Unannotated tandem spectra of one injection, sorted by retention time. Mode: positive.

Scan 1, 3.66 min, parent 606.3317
m/z (Th)  int [%]
606.329  100
484.235  27
385.214  24
324.665  19
569.047  19
601.345  17
200.046  17
245.186  17
266.155  16
265.144  16
419.011  16
294.048  15
482.118  15
160.102  15
337.159  14
440.720  14
473.803  14
461.917  14
502.552  14
392.207  14
133.086  13
203.037  13

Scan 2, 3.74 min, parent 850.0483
m/z (Th)  int [%]
808.002  100
850.039  25
808.996  16
172.119  13
847.072  13
164.958  13
233.894  12
399.033  11
227.918  11
339.932  11
675.963  11
146.059  10
342.020  10
497.020  10
547.088  10
296.990  10
320.925  10
440.939  10
630.826  10
809.035  10
418.822  10
524.268  10

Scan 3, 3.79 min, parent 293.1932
m/z (Th)  int [%]
230.106  100
248.119  91
220.133  49
197.083  48
212.097  40
211.131  31
172.073  26
279.692  23
266.192  19
150.914  19
170.984  19
207.125  18
239.111  18
194.088  17
205.135  16
151.075  15
85.060  15
219.122  15
268.987  15
230.077  14
280.192  14
125.941  13

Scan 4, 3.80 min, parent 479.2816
m/z (Th)  int [%]
479.284  100
477.266  10
132.096  7
299.151  7
231.102  7
239.036  7
175.030  6
198.049  6
307.146  6
367.007  6
263.139  6
293.686  6
296.110  6
344.225  6
401.957  6
408.229  6
143.023  6
167.097  6
243.057  6
253.084  6
295.136  6
241.038  6

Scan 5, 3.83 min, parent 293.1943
m/z (Th)  int [%]
211.128  100
220.134  82
230.106  76
248.118  56
212.097  52
194.085  45
279.690  32
156.138  29
280.189  17
257.115  17
157.054  15
293.196  15
171.068  14
266.182  13
202.129  13
193.123  11
239.111  10
175.064  10
189.081  10
231.107  9
207.090  8
138.129  8

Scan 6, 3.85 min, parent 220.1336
m/z (Th)  int [%]
220.136  100
211.129  79
212.097  14
133.978  13
207.129  13
194.083  12
157.035  12
213.098  11
106.084  10
141.932  9
149.016  8
205.125  8
154.040  8
176.061  8
201.118  8
130.996  8
161.013  8
193.121  8
129.055  7
135.944  7
177.031  7
195.088  7

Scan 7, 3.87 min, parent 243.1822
m/z (Th)  int [%]
183.149  100
156.139  61
184.152  15
157.143  8
211.127  4
220.134  3
205.132  2

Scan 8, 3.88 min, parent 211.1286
m/z (Th)  int [%]
149.061  100
211.126  65
202.128  25
207.128  23
150.064  21
144.104  19
156.138  17
105.032  16
175.154  13
171.069  12
193.121  11
138.066  9
189.078  8
194.093  8
129.934  8
143.996  8
106.037  7
175.066  7
184.079  7
129.995  7
207.765  7
125.969  6

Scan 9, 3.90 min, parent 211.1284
m/z (Th)  int [%]
149.059  100
211.129  41
105.034  35
150.062  20
156.137  12
202.130  9
153.057  9
207.135  8
193.129  6
175.912  6
193.250  6
194.081  5
139.053  5
98.964  5
109.102  5
146.066  4
148.825  4
169.022  4
184.029  4
195.088  4
205.098  4
157.140  4

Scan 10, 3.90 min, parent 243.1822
m/z (Th)  int [%]
183.150  100
156.139  58
184.153  14
157.143  4
85.065  2
205.131  1

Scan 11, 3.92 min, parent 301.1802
m/z (Th)  int [%]
118.087  100
156.138  28
138.125  22
282.095  19
284.091  13
264.114  11
299.143  11
247.084  9
107.053  7
211.106  6
255.082  6
236.130  6
146.053  6
181.090  6
279.078  6
273.095  6
183.149  6
102.081  5
120.068  5
140.986  5
283.261  5
108.960  5

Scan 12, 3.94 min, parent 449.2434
m/z (Th)  int [%]
285.114  100
207.092  50
429.204  22
267.102  15
303.124  12
235.097  11
449.240  10
286.118  10
430.206  10
208.096  8
195.114  8
276.111  6
258.104  5
205.130  4
233.080  4
269.137  3
179.090  3
447.222  3
180.081  3
255.210  3
287.127  2
383.201  2

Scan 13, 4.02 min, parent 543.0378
m/z (Th)  int [%]
355.971  100
357.968  46
293.988  38
543.039  37
356.974  33
295.988  23
266.009  22
358.976  15
276.007  14
311.996  12
265.007  10
310.989  9
268.007  8
248.992  7
312.997  7
507.998  7
375.984  7
246.989  6
498.492  6
247.998  6
294.994  5
295.144  5

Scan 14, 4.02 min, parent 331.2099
m/z (Th)  int [%]
331.208  100
255.115  21
301.123  20
329.194  16
227.122  7
256.120  6
240.092  5
241.093  4
143.092  4
211.087  4
225.068  4
239.090  4
302.112  4
283.097  4
184.103  4
212.096  3
230.991  3
153.975  3
237.096  3
166.061  3
209.092  3
230.143  3

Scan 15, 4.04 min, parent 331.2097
m/z (Th)  int [%]
331.210  100
301.119  37
255.113  36
329.194  18
227.119  14
256.119  12
302.125  12
240.087  11
329.072  7
212.094  6
266.084  5
263.069  4
225.069  4
115.089  4
134.062  4
85.035  4
204.071  4
196.078  4
147.068  4
186.113  4
214.090  4
219.095  4

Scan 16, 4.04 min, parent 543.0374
m/z (Th)  int [%]
355.973  100
357.971  47
507.499  41
266.014  32
498.485  29
167.093  26
268.009  25
293.987  19
375.009  16
356.983  16
89.059  14
246.986  14
276.993  14
321.929  14
276.010  13
365.066  13
268.123  12
274.999  12
311.996  12
295.987  12
331.041  12
250.078  11

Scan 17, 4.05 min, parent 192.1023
m/z (Th)  int [%]
192.103  100
135.044  13
143.073  13
149.013  10
180.083  10
158.063  9
144.114  9
127.096  9
178.025  9
161.057  8
124.043  8
154.084  8
175.042  8
161.077  8
181.038  7
79.020  7
147.109  7
135.115  7
154.056  7
91.057  6
122.062  6
174.996  5

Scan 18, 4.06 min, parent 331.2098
m/z (Th)  int [%]
331.207  100
301.115  42
255.113  38
329.188  30
80.949  21
123.117  18
227.074  16
240.097  13
151.077  13
97.066  12
308.969  12
317.878  12
188.101  12
311.080  12
118.088  11
139.888  11
206.871  10
217.039  10
271.158  10
314.319  10
191.085  9
147.065  9

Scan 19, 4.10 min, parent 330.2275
m/z (Th)  int [%]
283.108  100
301.121  83
330.225  71
241.097  39
225.064  37
226.076  30
198.080  29
109.100  19
287.115  19
255.122  17
212.093  16
123.120  15
169.075  15
197.072  15
213.105  15
277.099  14
168.079  14
304.100  14
228.078  14
256.085  14
213.068  12
187.113  12

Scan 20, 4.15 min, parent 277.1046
m/z (Th)  int [%]
277.106  100
232.168  19
214.161  3
120.079  2
208.028  2
250.207  2
264.291  2
123.116  2
233.175  2
112.117  2
167.036  2
253.061  2
151.079  1
149.025  1
148.047  1
119.075  1
201.166  1
129.020  1
131.086  1
184.063  1
153.038  1
259.997  1

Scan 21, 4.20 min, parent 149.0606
m/z (Th)  int [%]
149.060  100
95.087  12
128.026  11
105.070  11
132.000  10
95.042  9
116.004  9
105.036  9
79.053  7
120.041  5
97.992  5

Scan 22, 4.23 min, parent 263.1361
m/z (Th)  int [%]
263.139  100
204.102  33
203.118  31
236.127  29
121.105  21
175.121  21
229.072  19
130.087  18
84.881  17
219.100  17
127.074  17
176.985  17
156.085  16
241.099  16
218.111  16
178.121  15
165.056  15
178.995  15
221.095  15
229.028  15
113.100  14
186.017  13

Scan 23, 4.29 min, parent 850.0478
m/z (Th)  int [%]
808.004  100
809.006  22
299.927  12
175.990  10
341.065  10
271.114  9
330.975  8
232.915  8
728.411  8
135.003  7
680.786  7
250.912  7
417.498  7
551.239  7
228.888  6
652.737  6
671.972  6
181.097  6
232.075  6
275.092  6
474.758  6
757.960  6

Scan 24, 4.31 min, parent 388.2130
m/z (Th)  int [%]
167.086  100
256.172  38
205.134  37
165.069  18
388.211  17
206.135  16
168.087  11
251.180  7
350.085  7
257.178  7
332.184  7
252.117  7
167.029  6
235.062  6
244.131  6
295.197  6
169.096  6
164.077  5
215.141  5
327.122  5
292.057  5
140.999  5

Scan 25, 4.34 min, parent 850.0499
m/z (Th)  int [%]
808.002  100
243.125  15
809.003  15
84.046  13
323.157  13
307.946  12
227.928  12
286.149  11
504.185  11
165.943  11
582.764  11
295.042  10
245.936  10
415.121  10
451.972  9
763.326  9
792.223  9
226.916  9
634.181  9
675.952  9
763.809  9
768.334  9

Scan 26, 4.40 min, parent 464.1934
m/z (Th)  int [%]
288.163  100
464.195  64
203.069  32
204.069  24
334.124  16
175.078  14
324.682  13
401.141  13
147.085  12
147.961  12
305.213  12
350.156  12
296.968  11
445.203  11
322.920  11
446.331  11
260.961  11
378.952  11
391.106  11
200.130  11
289.168  11
379.156  11

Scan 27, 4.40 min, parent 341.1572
m/z (Th)  int [%]
341.159  100
253.092  42
325.100  19
235.079  15
223.993  14
145.053  13
159.126  12
322.193  12
141.018  12
166.058  12
119.087  11
175.037  11
145.120  10
160.088  10
182.079  10
159.087  10
326.008  9
287.174  9
331.209  9
120.084  8
190.999  8
339.144  8

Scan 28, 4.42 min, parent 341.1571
m/z (Th)  int [%]
341.157  100
281.139  16
194.073  15
159.087  12
141.096  11
93.072  11
193.136  10
253.086  10
237.118  9
289.942  9
194.923  8
333.125  8
178.894  8
139.034  8
214.002  8
100.973  7
143.069  7
309.128  7
201.089  7
311.117  7
144.014  7
205.134  7

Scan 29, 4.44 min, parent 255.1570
m/z (Th)  int [%]
167.086  100
255.157  38
165.068  12
152.062  8
168.093  6
166.078  4
167.055  2
213.109  2
212.957  2
139.077  1
138.139  1
141.071  1
220.137  1
123.085  1
125.092  1
125.982  1
212.072  1
132.073  1
164.063  1
164.145  1

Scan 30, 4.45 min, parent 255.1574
m/z (Th)  int [%]
167.086  100
255.158  33
165.073  9
152.064  6
168.089  6
166.074  3
195.098  3
157.971  2
209.102  2
221.115  2
143.105  2
197.118  2
156.090  2
168.053  2
237.127  2
114.873  2
125.134  2
239.229  2
159.047  2
231.094  2
189.023  2
182.948  2

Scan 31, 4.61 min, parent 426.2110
m/z (Th)  int [%]
426.214  100
217.033  72
250.177  35
161.026  22
424.190  20
369.246  17
385.151  16
341.221  15
299.144  15
326.989  15
184.130  14
241.021  14
326.164  14
299.241  13
130.931  13
190.890  13
154.911  12
155.079  12
233.117  12
356.007  12
423.184  12
172.965  12

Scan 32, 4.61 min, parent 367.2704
m/z (Th)  int [%]
117.090  100
175.132  47
367.274  35
183.149  33
205.131  28
263.121  28
172.963  20
263.167  18
319.201  17
202.113  15
301.171  15
176.894  15
273.093  14
329.130  14
155.106  14
286.144  14
322.010  14
154.075  13
238.884  13
277.223  13
233.079  13
252.933  13

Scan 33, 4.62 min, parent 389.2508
m/z (Th)  int [%]
389.252  100
205.132  24
387.231  8
149.094  4
189.092  4
205.083  3
131.089  3
337.018  3
357.930  3
367.788  3
342.972  3
353.829  3
193.142  3
367.979  3
157.071  3
234.171  3
366.988  3
164.950  3
227.162  3
95.089  3
206.111  3
178.119  2

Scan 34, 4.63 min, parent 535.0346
m/z (Th)  int [%]
535.037  100
302.987  90
188.075  40
348.981  35
183.949  26
349.980  23
278.988  17
347.970  15
319.994  15
301.977  11
181.957  10
293.958  9
200.955  8
533.040  8
320.993  8
237.087  7
320.967  7
260.981  7
280.986  6
314.973  6
144.092  6
258.059  6

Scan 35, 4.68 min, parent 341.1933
m/z (Th)  int [%]
341.192  100
149.058  21
223.160  17
279.159  17
318.324  16
327.720  15
324.195  14
240.891  14
86.095  13
81.073  13
283.116  13
188.985  12
182.093  12
307.087  12
219.091  11
184.943  11
200.937  11
209.074  11
267.161  11
321.216  11
323.074  11
137.061  10

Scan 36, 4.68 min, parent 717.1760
m/z (Th)  int [%]
535.035  100
302.988  65
536.039  43
348.984  27
188.076  23
319.982  19
537.042  17
260.985  13
476.486  12
316.134  10
536.085  10
477.273  9
418.198  8
268.146  8
534.046  8
154.051  8
294.181  8
167.972  7
278.985  7
304.115  7
151.997  7
317.053  7

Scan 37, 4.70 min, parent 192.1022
m/z (Th)  int [%]
192.100  100
150.090  29
135.046  24
167.063  22
83.941  18
79.055  16
137.097  15
133.063  15
155.090  15
116.995  14
127.000  13
159.079  13
99.003  12
168.946  12
132.966  11
113.966  8
85.064  5

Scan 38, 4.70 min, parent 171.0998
m/z (Th)  int [%]
171.100  100
146.994  31
145.073  23
157.073  12
83.087  11
100.993  10
150.090  10
148.947  9
109.024  9
154.078  8
97.993  8
138.139  8
148.017  8
137.097  6
149.941  6

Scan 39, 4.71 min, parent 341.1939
m/z (Th)  int [%]
341.192  100
223.164  11
224.176  11
163.151  10
119.085  9
103.042  8
108.088  7
304.981  7
284.019  7
205.145  7
81.073  7
301.022  6
152.978  6
93.070  6
164.122  6
167.101  6
316.057  6
123.114  6
333.709  6
263.026  5
303.115  5
305.141  5

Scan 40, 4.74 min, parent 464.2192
m/z (Th)  int [%]
464.214  100
297.126  35
269.197  13
167.083  12
269.127  11
195.032  11
253.095  11
241.021  10
292.057  10
321.123  10
187.155  10
161.111  9
163.087  9
238.105  9
359.088  9
410.084  9
271.130  9
253.146  9
287.201  9
149.084  9
288.120  9
299.242  8

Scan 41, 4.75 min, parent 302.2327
m/z (Th)  int [%]
302.235  100
85.028  85
243.159  19
86.032  10
228.138  9
144.100  9
287.198  9
118.086  7
217.089  7
244.157  7
286.244  7
299.806  5
300.159  5
97.066  5
273.148  5
123.118  5
211.089  5
120.090  5
260.177  5
283.128  5
122.109  4
287.009  4

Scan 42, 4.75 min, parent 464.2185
m/z (Th)  int [%]
464.215  100
297.117  40
287.197  31
452.669  24
448.219  23
343.037  22
177.112  21
266.166  20
331.080  20
372.915  20
439.071  19
342.976  18
283.115  18
354.144  18
212.951  17
297.144  17
362.138  17
376.137  17
98.068  16
217.032  16
217.106  16
273.150  16

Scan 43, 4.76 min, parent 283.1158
m/z (Th)  int [%]
283.117  100
223.096  13
81.070  11
201.115  5
108.060  4
149.135  4
209.162  3
264.158  3
123.121  3
101.073  3
207.072  3
271.118  3
280.952  3
100.077  3
100.112  3
159.004  3
241.047  2
281.129  2
95.084  2
131.001  2
141.092  2
149.059  2

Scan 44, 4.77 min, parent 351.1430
m/z (Th)  int [%]
351.141  100
349.193  35
349.243  25
235.134  24
241.997  23
145.101  22
197.087  22
327.205  21
208.997  16
311.126  16
292.129  16
325.158  15
223.057  14
299.054  14
123.039  14
156.949  14
186.001  14
333.206  14
101.060  12
121.018  12
261.022  12
274.103  12

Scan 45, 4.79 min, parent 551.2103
m/z (Th)  int [%]
375.177  100
454.285  82
551.205  57
376.185  44
377.181  29
507.489  23
184.074  19
348.901  16
167.090  14
213.968  14
531.199  13
130.069  12
197.083  12
205.958  12
267.121  11
307.153  11
384.857  11
462.684  11
159.074  11
280.983  11
245.091  10
381.672  10

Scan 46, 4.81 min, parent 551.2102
m/z (Th)  int [%]
375.178  100
551.208  51
184.072  45
454.295  38
526.995  26
373.164  24
376.173  23
549.266  21
234.902  20
181.084  20
251.027  19
385.156  18
519.514  17
165.973  17
85.043  16
287.717  16
162.062  15
231.139  15
179.068  15
452.267  15
491.202  15
376.245  14

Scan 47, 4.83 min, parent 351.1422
m/z (Th)  int [%]
351.142  100
291.121  16
171.101  16
349.190  13
217.142  13
323.061  13
279.139  12
297.197  12
185.022  12
122.105  11
84.080  11
154.162  11
124.099  10
145.104  10
172.076  10
299.142  10
161.928  10
245.049  9
293.133  9
250.047  9
197.103  9
159.116  8

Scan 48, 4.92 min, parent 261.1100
m/z (Th)  int [%]
141.090  100
231.136  47
99.078  37
201.114  29
228.140  29
185.080  26
235.149  25
203.149  23
150.098  22
185.119  21
191.028  21
236.985  21
132.957  21
185.025  21
113.042  20
215.156  19
159.030  19
178.044  19
199.120  19
241.091  18
243.136  18
242.134  17

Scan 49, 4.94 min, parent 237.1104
m/z (Th)  int [%]
237.110  100
194.082  22
83.089  9
179.108  9
131.087  8
119.001  7
143.072  6
177.086  6
224.109  6
234.952  5
80.023  5
145.105  5
183.150  5
212.956  5
166.999  5
213.035  5
216.059  5
166.087  5
194.122  5
221.043  5
235.121  4
143.005  4

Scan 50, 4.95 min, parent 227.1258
m/z (Th)  int [%]
227.127  100
167.110  10
84.960  7
167.030  3
157.990  3
206.042  3
193.165  3
185.106  3
116.972  3
125.987  2
120.015  2
205.993  2
164.058  2
146.044  2
198.969  2
86.953  2
97.066  2
131.974  2
143.996  2
214.112  2
209.020  2
121.102  2

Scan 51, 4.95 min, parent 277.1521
m/z (Th)  int [%]
277.153  100
250.140  21
218.120  16
215.943  12
235.202  11
251.144  10
141.090  10
164.986  9
164.956  8
247.091  8
114.063  8
183.145  7
204.931  7
224.084  7
237.109  7
201.096  6
178.032  6
130.064  6
183.995  6
131.001  5
149.025  5
221.118  5

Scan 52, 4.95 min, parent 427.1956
m/z (Th)  int [%]
427.196  100
367.173  15
143.068  15
425.207  12
307.136  10
325.154  10
169.085  9
237.110  8
154.819  8
157.104  8
251.166  8
316.875  8
156.153  8
368.164  8
219.166  7
337.212  7
217.076  7
136.933  7
155.973  7
214.985  7
130.090  7
211.149  7

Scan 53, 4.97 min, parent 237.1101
m/z (Th)  int [%]
237.111  100
103.077  12
97.998  9
167.108  9
177.104  9
131.000  8
135.042  8
155.033  7
113.057  6
187.013  6
218.968  6
221.189  6
178.103  6
150.011  6
151.027  6
163.077  6
136.074  6
163.038  6
99.113  6
194.101  6
224.091  6
194.079  5

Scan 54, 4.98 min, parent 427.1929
m/z (Th)  int [%]
427.193  100
425.217  12
259.142  7
277.139  7
301.068  7
387.157  6
139.005  6
199.147  6
237.101  6
407.933  6
113.966  6
236.152  6
109.062  5
197.081  5
340.891  5
161.134  5
178.079  5
258.981  5
367.174  5
193.050  5
287.091  5
326.124  5

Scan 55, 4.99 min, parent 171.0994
m/z (Th)  int [%]
171.100  100
131.935  9
145.073  9
83.085  6
153.131  5
160.065  5
111.981  5
155.104  4
115.005  4
149.941  4
110.971  4
154.985  4
110.070  3
148.005  2
116.152  2

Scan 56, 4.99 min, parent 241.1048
m/z (Th)  int [%]
183.148  100
241.104  65
156.139  57
157.143  12
145.105  10
159.985  10
223.104  10
107.051  9
223.081  9
183.032  9
131.088  8
163.079  8
147.118  8
211.102  8
177.044  7
161.132  7
211.129  7
137.097  7
179.017  7
85.068  5
191.025  5
185.992  5

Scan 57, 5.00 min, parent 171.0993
m/z (Th)  int [%]
171.101  100
111.081  13
145.077  10
122.018  9
150.072  9
156.141  9
144.065  9
134.992  8
79.053  8
146.081  8
97.990  7
147.045  7
153.099  6
117.007  6
164.985  5
130.010  4

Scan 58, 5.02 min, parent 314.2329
m/z (Th)  int [%]
314.230  100
85.028  74
255.164  41
153.127  18
133.108  11
299.136  10
254.138  10
123.116  9
278.820  9
235.057  8
246.115  8
194.097  8
273.045  8
109.104  7
132.102  7
159.064  7
231.114  7
243.101  7
221.157  7
188.972  7
187.064  6
211.096  6

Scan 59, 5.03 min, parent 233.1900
m/z (Th)  int [%]
233.192  100
217.158  18
187.097  6
161.098  5
118.049  5
154.032  5
199.044  5
139.073  4
102.972  4
145.100  4
210.120  3
230.114  3
154.081  3
80.948  3
171.044  3
213.100  3
112.123  3
205.144  3
173.052  3
166.048  3
218.165  3
201.125  3

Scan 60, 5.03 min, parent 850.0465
m/z (Th)  int [%]
808.000  100
129.102  19
809.011  16
159.095  12
227.925  12
181.109  11
185.944  11
801.781  11
822.511  10
246.919  10
308.184  10
579.961  10
298.073  10
847.318  10
471.965  10
158.962  10
677.077  10
518.274  9
719.167  9
339.915  9
385.198  9
583.504  9

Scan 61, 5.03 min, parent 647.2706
m/z (Th)  int [%]
647.270  100
313.117  57
629.266  43
300.151  25
241.100  23
325.122  21
253.091  21
184.077  18
597.957  18
604.077  17
644.011  17
273.118  17
327.138  17
271.105  16
331.124  16
347.174  15
563.922  15
630.263  15
218.013  15
299.138  15
328.944  14
193.082  14

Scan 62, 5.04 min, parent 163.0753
m/z (Th)  int [%]
163.078  100
105.033  54
118.073  9
126.975  7
90.057  7
147.095  6
106.848  5
75.028  3
81.965  3

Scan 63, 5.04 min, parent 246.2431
m/z (Th)  int [%]
246.245  100
228.230  12
151.077  9
205.129  8
106.085  5
88.077  5
124.080  3
95.085  3
134.083  3
176.141  3
105.071  3
202.148  3
224.109  2
211.173  2
187.156  2
206.133  2
86.096  2
193.074  2
117.072  2
169.119  2
227.039  2
229.119  2

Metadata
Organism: Homo sapiens
Acquired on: maXis 4G
Study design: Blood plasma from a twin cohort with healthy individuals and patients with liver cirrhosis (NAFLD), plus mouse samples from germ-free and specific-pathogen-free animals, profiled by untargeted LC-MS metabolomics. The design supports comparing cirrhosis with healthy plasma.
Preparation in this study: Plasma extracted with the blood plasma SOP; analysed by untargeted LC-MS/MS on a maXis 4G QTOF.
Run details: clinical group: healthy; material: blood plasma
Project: Nobel twin study blood plasma
Keywords: blood, serum, twins, NAFLD, Cirrhosis
